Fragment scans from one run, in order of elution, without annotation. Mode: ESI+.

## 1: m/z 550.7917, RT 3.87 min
[230.113, 100%]
[337.223, 41%]
[155.081, 29%]
[136.076, 29%]
[183.149, 26%]
[217.133, 23%]
[213.087, 22%]
[365.218, 21%]
[235.144, 19%]
[245.128, 17%]
[252.134, 16%]
[231.116, 10%]
[263.138, 10%]
[399.201, 9%]
[133.060, 9%]
[338.226, 8%]
[240.171, 8%]
[211.144, 5%]

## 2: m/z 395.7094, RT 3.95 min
[136.075, 100%]
[217.134, 84%]
[245.128, 63%]
[252.148, 56%]
[183.091, 54%]
[229.155, 53%]
[110.072, 48%]
[233.128, 43%]
[261.122, 42%]
[155.081, 31%]
[116.069, 30%]
[120.080, 28%]
[185.073, 27%]
[91.055, 25%]
[127.086, 22%]
[137.079, 21%]
[184.095, 21%]
[279.142, 20%]

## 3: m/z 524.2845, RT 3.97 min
[310.154, 100%]
[215.139, 96%]
[282.159, 75%]
[169.075, 72%]
[181.096, 58%]
[395.228, 52%]
[225.138, 48%]
[130.065, 38%]
[411.201, 34%]
[266.128, 28%]
[155.060, 27%]
[226.143, 22%]
[311.158, 21%]
[283.162, 21%]
[229.155, 18%]
[396.229, 18%]
[524.285, 17%]
[197.071, 16%]

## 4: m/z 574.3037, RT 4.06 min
[474.744, 100%]
[171.149, 63%]
[475.244, 47%]
[426.216, 40%]
[217.132, 31%]
[187.107, 30%]
[199.144, 26%]
[229.154, 25%]
[245.126, 24%]
[116.070, 21%]
[344.179, 19%]
[426.718, 17%]
[475.747, 16%]
[227.103, 14%]
[216.122, 11%]
[455.264, 11%]
[110.071, 11%]
[342.178, 9%]

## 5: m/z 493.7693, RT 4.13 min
[136.075, 100%]
[116.070, 99%]
[155.081, 88%]
[217.133, 81%]
[183.149, 55%]
[337.222, 49%]
[245.128, 48%]
[252.134, 40%]
[235.143, 38%]
[399.200, 38%]
[365.219, 38%]
[120.081, 35%]
[263.136, 29%]
[240.170, 26%]
[229.156, 24%]
[338.225, 19%]
[292.106, 18%]
[218.134, 17%]

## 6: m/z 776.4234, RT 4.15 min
[245.113, 100%]
[583.323, 33%]
[230.113, 23%]
[725.418, 17%]
[296.197, 15%]
[455.263, 13%]
[197.128, 13%]
[331.161, 12%]
[246.116, 11%]
[726.416, 11%]
[342.180, 10%]
[584.324, 10%]
[626.347, 9%]
[395.263, 9%]
[229.154, 9%]
[148.060, 9%]
[707.405, 8%]
[326.204, 8%]

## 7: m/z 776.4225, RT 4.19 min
[245.114, 100%]
[229.154, 65%]
[326.206, 50%]
[244.127, 37%]
[583.318, 33%]
[230.113, 29%]
[183.149, 28%]
[360.190, 28%]
[217.130, 23%]
[116.073, 21%]
[342.179, 19%]
[211.143, 19%]
[263.138, 19%]
[725.411, 19%]
[197.128, 19%]
[530.294, 18%]
[147.076, 17%]
[230.157, 17%]

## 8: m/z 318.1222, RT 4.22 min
[300.112, 100%]
[301.113, 34%]
[318.123, 18%]
[274.098, 13%]
[316.107, 10%]
[120.081, 8%]
[257.091, 7%]
[260.116, 7%]
[130.062, 7%]
[160.064, 6%]
[183.091, 6%]
[132.046, 6%]
[282.098, 6%]
[188.062, 5%]
[203.066, 5%]
[272.117, 5%]
[182.084, 5%]
[285.086, 5%]

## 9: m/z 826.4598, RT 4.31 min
[344.180, 100%]
[583.322, 41%]
[227.102, 37%]
[230.113, 31%]
[725.416, 26%]
[197.128, 23%]
[199.107, 22%]
[707.406, 21%]
[296.196, 21%]
[584.326, 18%]
[345.183, 17%]
[331.159, 17%]
[229.118, 16%]
[726.422, 15%]
[342.180, 15%]
[455.264, 14%]
[626.350, 14%]
[397.244, 13%]

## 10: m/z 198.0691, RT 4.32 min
[181.076, 100%]
[182.083, 85%]
[154.065, 51%]
[155.071, 20%]
[170.083, 19%]
[173.028, 16%]
[153.058, 14%]
[186.036, 14%]
[183.090, 13%]
[169.075, 13%]
[129.055, 13%]
[140.049, 13%]
[141.054, 9%]
[168.067, 9%]
[187.042, 8%]
[156.078, 8%]
[130.063, 7%]
[111.096, 6%]

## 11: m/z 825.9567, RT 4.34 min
[344.179, 100%]
[227.101, 41%]
[199.107, 33%]
[229.153, 31%]
[583.322, 31%]
[230.114, 29%]
[331.158, 24%]
[326.208, 24%]
[244.127, 23%]
[296.198, 22%]
[455.265, 22%]
[183.151, 21%]
[197.126, 21%]
[120.083, 20%]
[345.181, 19%]
[169.132, 19%]
[725.417, 18%]
[397.237, 18%]

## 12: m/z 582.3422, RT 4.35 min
[231.123, 100%]
[211.143, 63%]
[183.148, 58%]
[259.117, 46%]
[244.127, 30%]
[120.080, 24%]
[229.154, 21%]
[263.140, 21%]
[360.190, 18%]
[116.070, 17%]
[326.207, 17%]
[155.082, 16%]
[295.143, 15%]
[110.072, 15%]
[267.148, 15%]
[216.123, 12%]
[147.077, 11%]
[217.131, 11%]

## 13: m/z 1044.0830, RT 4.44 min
[245.112, 100%]
[827.426, 31%]
[583.322, 29%]
[828.428, 15%]
[584.325, 14%]
[246.115, 14%]
[455.263, 11%]
[342.180, 9%]
[638.346, 7%]
[355.160, 7%]
[1032.604, 7%]
[472.289, 7%]
[373.172, 6%]
[829.434, 5%]
[200.139, 5%]
[229.154, 5%]
[148.060, 5%]
[356.152, 4%]

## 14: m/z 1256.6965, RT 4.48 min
[245.112, 100%]
[827.428, 92%]
[583.324, 51%]
[653.361, 41%]
[828.434, 41%]
[584.322, 28%]
[654.352, 17%]
[246.115, 15%]
[635.350, 15%]
[355.163, 15%]
[453.246, 14%]
[342.182, 13%]
[373.165, 13%]
[244.125, 12%]
[340.162, 12%]
[638.345, 11%]
[1032.615, 11%]
[555.324, 11%]

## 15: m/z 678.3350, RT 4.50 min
[325.140, 100%]
[183.149, 68%]
[211.143, 66%]
[353.133, 57%]
[326.207, 29%]
[258.061, 21%]
[326.142, 19%]
[354.137, 18%]
[229.154, 17%]
[450.188, 15%]
[116.070, 13%]
[212.146, 12%]
[327.209, 10%]
[184.151, 8%]
[240.049, 7%]
[451.190, 5%]
[215.137, 5%]
[244.130, 4%]

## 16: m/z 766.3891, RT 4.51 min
[356.176, 100%]
[766.388, 91%]
[259.122, 60%]
[384.168, 50%]
[326.204, 44%]
[229.156, 43%]
[357.177, 34%]
[211.142, 34%]
[669.339, 30%]
[230.112, 29%]
[244.127, 29%]
[670.339, 27%]
[360.191, 25%]
[538.242, 21%]
[215.140, 19%]
[651.322, 18%]
[183.149, 17%]
[441.195, 15%]

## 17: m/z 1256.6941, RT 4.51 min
[827.427, 100%]
[245.111, 96%]
[828.430, 70%]
[583.322, 62%]
[653.355, 57%]
[636.341, 28%]
[843.405, 26%]
[455.263, 25%]
[584.329, 25%]
[244.130, 24%]
[230.113, 23%]
[183.147, 22%]
[654.364, 22%]
[344.185, 22%]
[126.056, 22%]
[440.249, 20%]
[342.179, 20%]
[555.328, 19%]

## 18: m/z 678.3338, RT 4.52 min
[325.140, 100%]
[183.148, 63%]
[211.144, 48%]
[353.135, 42%]
[326.206, 24%]
[326.142, 20%]
[258.061, 18%]
[229.155, 13%]
[354.138, 12%]
[450.188, 8%]
[116.071, 7%]
[184.152, 7%]
[212.146, 6%]
[201.123, 6%]
[240.052, 5%]
[355.141, 4%]
[451.191, 4%]

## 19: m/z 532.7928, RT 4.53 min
[263.138, 100%]
[245.128, 96%]
[342.179, 95%]
[441.247, 83%]
[136.076, 64%]
[171.149, 59%]
[413.255, 54%]
[120.080, 53%]
[264.140, 38%]
[217.135, 37%]
[344.195, 37%]
[195.113, 31%]
[229.153, 27%]
[167.118, 26%]
[442.250, 26%]
[126.054, 25%]
[531.275, 24%]
[246.129, 22%]

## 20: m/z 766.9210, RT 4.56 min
[409.207, 100%]
[211.142, 91%]
[229.153, 90%]
[583.320, 82%]
[169.133, 75%]
[183.148, 71%]
[227.102, 70%]
[508.270, 68%]
[344.179, 62%]
[326.206, 56%]
[86.097, 55%]
[410.215, 55%]
[342.181, 53%]
[245.122, 51%]
[244.129, 49%]
[381.212, 49%]
[199.110, 45%]
[197.127, 44%]

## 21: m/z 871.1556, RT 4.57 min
[344.180, 100%]
[583.321, 43%]
[227.102, 39%]
[653.360, 33%]
[453.245, 25%]
[340.161, 20%]
[455.262, 18%]
[199.108, 17%]
[342.182, 17%]
[226.118, 16%]
[584.326, 16%]
[229.117, 16%]
[635.347, 13%]
[638.350, 12%]
[345.183, 12%]
[636.339, 11%]
[472.290, 11%]
[197.127, 10%]

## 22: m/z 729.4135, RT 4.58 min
[200.139, 100%]
[344.180, 96%]
[583.321, 67%]
[227.103, 58%]
[455.263, 46%]
[342.179, 39%]
[245.126, 37%]
[638.347, 31%]
[199.107, 30%]
[169.131, 26%]
[584.326, 24%]
[229.119, 24%]
[229.154, 22%]
[228.134, 21%]
[427.269, 20%]
[183.150, 20%]
[244.130, 18%]
[639.347, 18%]

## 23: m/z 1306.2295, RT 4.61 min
[344.180, 100%]
[926.491, 97%]
[927.494, 54%]
[653.355, 31%]
[583.318, 31%]
[654.363, 24%]
[340.156, 24%]
[227.101, 23%]
[928.492, 22%]
[584.327, 21%]
[229.114, 20%]
[358.218, 18%]
[472.241, 18%]
[1032.615, 18%]
[345.181, 17%]
[1025.565, 17%]
[453.248, 16%]
[454.232, 16%]

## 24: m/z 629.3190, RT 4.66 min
[273.133, 100%]
[230.112, 89%]
[183.149, 85%]
[211.143, 71%]
[301.127, 65%]
[116.070, 37%]
[374.188, 33%]
[280.140, 30%]
[155.080, 28%]
[229.152, 27%]
[360.193, 24%]
[274.138, 22%]
[326.208, 22%]
[263.136, 21%]
[398.179, 21%]
[337.218, 19%]
[188.045, 19%]
[244.124, 18%]

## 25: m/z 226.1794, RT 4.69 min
[167.059, 100%]
[185.070, 69%]
[140.048, 52%]
[84.080, 35%]
[213.064, 25%]
[195.051, 16%]
[186.075, 14%]
[168.060, 13%]
[181.073, 13%]
[165.152, 11%]
[86.099, 10%]
[190.169, 10%]
[120.082, 9%]
[135.078, 9%]
[223.071, 9%]
[110.021, 9%]
[81.069, 9%]
[113.034, 9%]

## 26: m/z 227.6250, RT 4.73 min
[167.059, 100%]
[185.070, 57%]
[140.050, 42%]
[168.061, 27%]
[213.066, 17%]
[141.053, 13%]
[194.074, 12%]
[181.092, 11%]
[201.061, 11%]
[186.077, 10%]
[84.084, 10%]
[113.069, 9%]
[155.059, 9%]
[107.048, 9%]
[192.109, 9%]
[188.937, 8%]
[101.035, 8%]
[84.046, 8%]

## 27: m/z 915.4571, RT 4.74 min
[344.179, 100%]
[588.299, 70%]
[897.444, 54%]
[345.184, 39%]
[768.388, 33%]
[915.454, 29%]
[227.103, 27%]
[898.452, 26%]
[229.153, 25%]
[425.216, 21%]
[197.127, 20%]
[300.169, 20%]
[199.105, 19%]
[245.128, 17%]
[589.308, 17%]
[328.161, 17%]
[326.203, 16%]
[441.244, 15%]

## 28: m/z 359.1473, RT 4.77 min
[91.055, 100%]
[320.194, 28%]
[86.093, 22%]
[107.049, 21%]
[247.118, 20%]
[122.069, 19%]
[92.060, 15%]
[136.090, 15%]
[179.120, 15%]
[315.054, 14%]
[167.062, 13%]
[276.982, 13%]
[129.101, 13%]
[280.141, 13%]
[83.050, 13%]
[331.678, 13%]
[228.068, 12%]
[249.137, 12%]

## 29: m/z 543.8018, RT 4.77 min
[229.154, 100%]
[116.070, 97%]
[252.077, 84%]
[268.108, 77%]
[213.087, 55%]
[278.093, 52%]
[353.229, 51%]
[233.139, 46%]
[261.129, 39%]
[120.055, 37%]
[386.182, 33%]
[245.125, 32%]
[337.161, 31%]
[269.116, 31%]
[296.103, 28%]
[136.075, 28%]
[250.098, 26%]
[217.139, 26%]

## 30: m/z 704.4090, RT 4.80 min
[704.410, 100%]
[365.230, 53%]
[252.148, 41%]
[393.229, 30%]
[589.348, 27%]
[561.352, 25%]
[229.154, 22%]
[253.150, 18%]
[366.237, 14%]
[607.360, 13%]
[116.071, 12%]
[394.237, 12%]
[227.101, 9%]
[590.349, 8%]
[556.307, 8%]
[197.128, 8%]
[211.146, 8%]
[562.351, 8%]

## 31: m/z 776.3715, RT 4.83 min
[776.367, 100%]
[352.201, 33%]
[326.205, 29%]
[229.153, 28%]
[515.268, 25%]
[263.140, 21%]
[324.206, 20%]
[211.144, 17%]
[426.201, 17%]
[116.071, 16%]
[225.135, 14%]
[233.128, 14%]
[423.221, 12%]
[215.134, 12%]
[245.105, 11%]
[230.109, 11%]
[579.184, 11%]
[400.204, 11%]

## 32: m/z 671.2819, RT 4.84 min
[296.102, 100%]
[252.074, 93%]
[278.090, 88%]
[425.124, 73%]
[229.154, 54%]
[268.104, 53%]
[671.274, 42%]
[279.097, 30%]
[443.136, 24%]
[297.104, 20%]
[253.081, 16%]
[399.107, 16%]
[211.142, 16%]
[280.139, 15%]
[308.131, 15%]
[183.151, 14%]
[426.125, 13%]
[317.136, 12%]

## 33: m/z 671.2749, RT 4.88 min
[671.268, 100%]
[229.153, 36%]
[116.069, 31%]
[86.098, 27%]
[138.068, 25%]
[230.111, 24%]
[483.702, 24%]
[211.141, 24%]
[260.195, 23%]
[183.142, 22%]
[326.204, 21%]
[268.106, 20%]
[110.069, 19%]
[252.076, 19%]
[280.143, 19%]
[669.280, 19%]
[278.094, 18%]
[244.130, 18%]

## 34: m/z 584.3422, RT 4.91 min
[215.139, 100%]
[183.148, 43%]
[243.147, 38%]
[324.098, 37%]
[116.068, 33%]
[244.126, 32%]
[558.015, 32%]
[229.150, 30%]
[169.134, 25%]
[226.118, 24%]
[391.192, 23%]
[132.079, 22%]
[296.101, 22%]
[158.058, 22%]
[129.100, 20%]
[211.181, 20%]
[195.150, 19%]
[324.209, 19%]

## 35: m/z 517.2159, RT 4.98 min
[374.160, 100%]
[375.161, 29%]
[257.103, 18%]
[275.112, 15%]
[261.075, 11%]
[307.079, 10%]
[231.124, 8%]
[279.089, 8%]
[187.061, 6%]
[289.072, 6%]
[164.042, 5%]
[290.073, 4%]

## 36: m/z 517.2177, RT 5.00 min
[374.159, 100%]
[375.163, 25%]
[275.111, 13%]
[257.103, 10%]
[307.082, 9%]
[289.068, 9%]
[187.061, 8%]
[261.075, 8%]
[231.124, 8%]
[370.150, 6%]
[146.033, 6%]
[428.181, 6%]
[166.062, 6%]
[110.071, 6%]
[229.151, 6%]
[376.159, 6%]
[217.126, 5%]
[314.123, 5%]

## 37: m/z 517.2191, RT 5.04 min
[374.160, 100%]
[375.165, 28%]
[257.101, 14%]
[261.077, 13%]
[187.061, 10%]
[279.087, 8%]
[146.036, 8%]
[183.146, 8%]
[275.110, 7%]
[289.072, 7%]
[307.083, 7%]
[376.158, 7%]
[164.044, 6%]
[230.110, 6%]
[341.242, 6%]
[231.119, 6%]
[211.139, 6%]
[129.101, 6%]

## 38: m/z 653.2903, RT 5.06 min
[324.097, 100%]
[296.101, 42%]
[217.117, 32%]
[325.100, 25%]
[437.183, 17%]
[218.117, 9%]
[115.086, 7%]
[374.149, 5%]
[297.102, 5%]
[326.095, 5%]
[195.059, 5%]
[306.085, 5%]
[432.173, 5%]
[299.157, 5%]
[497.584, 5%]
[166.087, 4%]
[326.206, 4%]
[229.155, 4%]

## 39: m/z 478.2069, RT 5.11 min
[105.034, 100%]
[335.149, 60%]
[231.123, 40%]
[478.207, 36%]
[268.070, 24%]
[212.126, 20%]
[116.070, 13%]
[267.086, 12%]
[250.059, 12%]
[336.154, 11%]
[232.126, 9%]
[146.034, 8%]
[106.038, 6%]
[363.140, 6%]
[186.101, 6%]
[259.118, 5%]
[269.074, 5%]
[239.089, 5%]

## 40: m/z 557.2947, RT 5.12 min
[280.141, 100%]
[263.138, 72%]
[360.190, 46%]
[361.194, 39%]
[295.161, 35%]
[264.113, 32%]
[212.080, 22%]
[213.071, 21%]
[264.139, 20%]
[120.079, 19%]
[301.071, 18%]
[265.121, 18%]
[195.110, 17%]
[362.204, 15%]
[181.099, 15%]
[170.119, 15%]
[489.212, 15%]
[283.141, 15%]

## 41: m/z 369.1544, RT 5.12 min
[266.129, 100%]
[185.070, 42%]
[229.060, 29%]
[167.059, 28%]
[273.139, 22%]
[208.109, 21%]
[188.048, 19%]
[213.066, 19%]
[230.064, 18%]
[257.053, 18%]
[205.071, 17%]
[211.048, 17%]
[322.088, 15%]
[248.118, 14%]
[209.124, 14%]
[239.047, 13%]
[178.056, 13%]
[360.247, 13%]

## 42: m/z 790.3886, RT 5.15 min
[790.390, 100%]
[300.154, 16%]
[477.156, 16%]
[183.148, 14%]
[212.106, 14%]
[761.377, 13%]
[184.108, 13%]
[314.177, 13%]
[381.158, 13%]
[254.189, 12%]
[326.202, 12%]
[413.170, 11%]
[226.119, 11%]
[648.319, 11%]
[93.068, 11%]
[523.720, 11%]
[230.110, 10%]
[648.282, 10%]

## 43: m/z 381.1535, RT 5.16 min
[105.033, 100%]
[231.123, 30%]
[381.151, 22%]
[146.036, 19%]
[280.142, 17%]
[212.081, 12%]
[185.070, 11%]
[186.101, 10%]
[163.061, 7%]
[106.038, 7%]
[203.131, 7%]
[108.055, 5%]
[281.148, 5%]
[240.073, 4%]
[232.126, 4%]

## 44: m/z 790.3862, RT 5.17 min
[790.386, 100%]
[788.399, 11%]
[229.152, 10%]
[315.159, 7%]
[648.286, 6%]
[300.154, 6%]
[431.151, 6%]
[169.135, 4%]
[614.325, 4%]
[649.279, 4%]
[147.080, 4%]
[348.183, 4%]
[183.149, 4%]
[326.207, 4%]
[371.226, 4%]
[433.168, 4%]
[218.127, 4%]
[178.056, 4%]

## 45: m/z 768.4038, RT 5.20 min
[768.399, 100%]
[217.118, 31%]
[608.283, 21%]
[395.145, 20%]
[440.246, 19%]
[526.268, 18%]
[116.068, 18%]
[183.153, 18%]
[280.140, 17%]
[244.124, 17%]
[596.247, 17%]
[147.118, 16%]
[281.053, 16%]
[229.156, 16%]
[264.066, 15%]
[413.675, 15%]
[304.129, 14%]
[288.145, 14%]

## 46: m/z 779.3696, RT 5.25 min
[308.138, 100%]
[280.144, 72%]
[472.240, 26%]
[309.141, 25%]
[226.118, 21%]
[281.145, 14%]
[211.144, 10%]
[308.188, 8%]
[355.160, 7%]
[473.242, 7%]
[86.093, 6%]
[213.123, 6%]
[357.173, 6%]
[244.131, 6%]
[360.192, 6%]
[474.238, 5%]
[779.358, 5%]
[534.244, 5%]

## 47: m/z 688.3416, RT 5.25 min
[335.147, 100%]
[363.143, 56%]
[211.143, 42%]
[183.150, 39%]
[336.148, 22%]
[326.207, 17%]
[364.145, 17%]
[268.071, 12%]
[337.153, 11%]
[460.198, 11%]
[602.012, 11%]
[229.154, 10%]
[223.130, 9%]
[116.072, 9%]
[184.147, 9%]
[250.068, 8%]
[212.151, 7%]
[263.139, 7%]

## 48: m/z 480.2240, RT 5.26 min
[266.127, 100%]
[238.095, 85%]
[105.033, 38%]
[294.127, 32%]
[252.078, 32%]
[266.091, 31%]
[173.069, 31%]
[267.131, 29%]
[224.077, 25%]
[130.084, 25%]
[86.101, 24%]
[202.109, 23%]
[156.077, 22%]
[335.150, 22%]
[129.102, 21%]
[116.066, 21%]
[185.065, 21%]
[231.115, 20%]

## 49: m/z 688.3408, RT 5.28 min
[335.149, 100%]
[363.142, 63%]
[183.149, 43%]
[326.208, 38%]
[211.145, 35%]
[336.152, 26%]
[602.021, 21%]
[685.279, 20%]
[364.150, 18%]
[268.060, 16%]
[116.070, 15%]
[244.131, 14%]
[631.766, 14%]
[441.189, 13%]
[369.657, 13%]
[245.106, 12%]
[636.220, 12%]
[103.057, 12%]

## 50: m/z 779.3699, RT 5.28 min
[280.142, 100%]
[308.136, 39%]
[309.138, 34%]
[472.246, 29%]
[183.150, 27%]
[239.106, 22%]
[229.151, 19%]
[311.118, 19%]
[623.033, 19%]
[226.121, 18%]
[216.156, 18%]
[281.144, 18%]
[147.082, 18%]
[214.092, 17%]
[230.113, 17%]
[272.928, 17%]
[329.985, 17%]
[412.160, 17%]

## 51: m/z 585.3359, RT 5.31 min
[216.122, 100%]
[585.333, 29%]
[371.218, 24%]
[217.124, 18%]
[558.014, 18%]
[123.116, 17%]
[159.067, 11%]
[202.106, 10%]
[324.214, 10%]
[129.105, 9%]
[230.113, 7%]
[453.286, 6%]
[313.195, 6%]
[296.113, 6%]
[124.121, 5%]
[218.124, 5%]
[115.037, 5%]
[372.220, 5%]

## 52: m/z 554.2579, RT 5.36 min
[296.103, 100%]
[324.097, 74%]
[325.099, 31%]
[297.103, 28%]
[338.228, 19%]
[213.063, 18%]
[281.146, 13%]
[339.241, 12%]
[213.083, 12%]
[212.083, 9%]
[280.145, 9%]
[116.069, 8%]
[326.200, 8%]
[123.112, 8%]
[185.073, 8%]
[195.058, 8%]
[338.171, 7%]
[229.158, 7%]

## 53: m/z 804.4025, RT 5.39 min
[804.403, 100%]
[802.410, 6%]
[337.191, 3%]
[463.181, 2%]
[445.176, 2%]
[334.210, 1%]
[447.179, 1%]
[662.297, 1%]
[106.065, 1%]
[305.055, 1%]
[373.239, 1%]
[133.061, 1%]
[229.152, 1%]
[390.106, 1%]
[480.348, 1%]
[721.334, 1%]
[394.131, 1%]
[215.079, 1%]

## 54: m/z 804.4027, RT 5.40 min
[804.402, 100%]
[802.407, 8%]
[445.175, 4%]
[375.261, 3%]
[305.057, 2%]
[663.300, 2%]
[364.207, 2%]
[294.121, 2%]
[447.185, 2%]
[295.029, 2%]
[347.100, 2%]
[229.152, 2%]
[295.145, 2%]
[483.136, 2%]
[532.273, 2%]
[463.185, 1%]
[443.137, 1%]
[662.289, 1%]

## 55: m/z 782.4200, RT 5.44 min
[782.423, 100%]
[743.167, 24%]
[397.152, 21%]
[102.052, 20%]
[744.156, 16%]
[741.164, 16%]
[129.101, 15%]
[244.133, 15%]
[283.099, 14%]
[739.166, 14%]
[745.166, 12%]
[235.069, 12%]
[379.153, 12%]
[540.290, 11%]
[256.049, 11%]
[721.186, 11%]
[438.338, 10%]
[255.118, 10%]

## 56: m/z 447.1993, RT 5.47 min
[133.065, 100%]
[134.070, 25%]
[103.056, 19%]
[120.080, 12%]
[105.068, 11%]
[199.187, 10%]
[379.726, 10%]
[275.136, 9%]
[305.109, 9%]
[84.045, 9%]
[268.096, 9%]
[439.225, 8%]
[156.075, 8%]
[145.054, 8%]
[179.096, 8%]
[177.053, 8%]
[249.102, 8%]
[82.066, 7%]

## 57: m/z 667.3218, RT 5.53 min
[292.107, 100%]
[264.112, 100%]
[293.107, 28%]
[265.116, 22%]
[622.025, 6%]
[185.069, 5%]

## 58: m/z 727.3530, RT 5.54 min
[374.160, 100%]
[211.143, 47%]
[402.153, 45%]
[183.148, 43%]
[326.204, 25%]
[375.162, 25%]
[261.081, 16%]
[403.160, 15%]
[499.200, 15%]
[212.148, 14%]
[116.068, 14%]
[129.105, 12%]
[229.154, 11%]
[307.082, 10%]
[404.163, 9%]
[500.206, 8%]
[184.151, 7%]
[244.130, 7%]

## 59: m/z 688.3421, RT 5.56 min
[335.149, 100%]
[211.143, 70%]
[183.149, 62%]
[363.143, 50%]
[336.152, 32%]
[326.206, 31%]
[268.070, 24%]
[364.145, 19%]
[460.195, 14%]
[212.146, 14%]
[250.059, 12%]
[461.199, 11%]
[184.151, 10%]
[116.072, 9%]
[229.155, 7%]
[335.208, 6%]
[117.071, 5%]
[269.075, 5%]

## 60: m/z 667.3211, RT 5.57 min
[264.111, 100%]
[292.107, 73%]
[265.114, 16%]
[293.111, 13%]
[622.026, 11%]
[360.186, 8%]
[453.183, 7%]
[229.156, 6%]
[477.999, 5%]
[298.140, 4%]

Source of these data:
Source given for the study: environmental samples
Mass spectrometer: maXis
Preparation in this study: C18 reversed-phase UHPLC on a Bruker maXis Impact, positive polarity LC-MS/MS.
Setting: cave
Material: bacterial isolate
Dataset: Cave Bacteria Metabolic Profiling
Tags: Cave Bacteria
Accession: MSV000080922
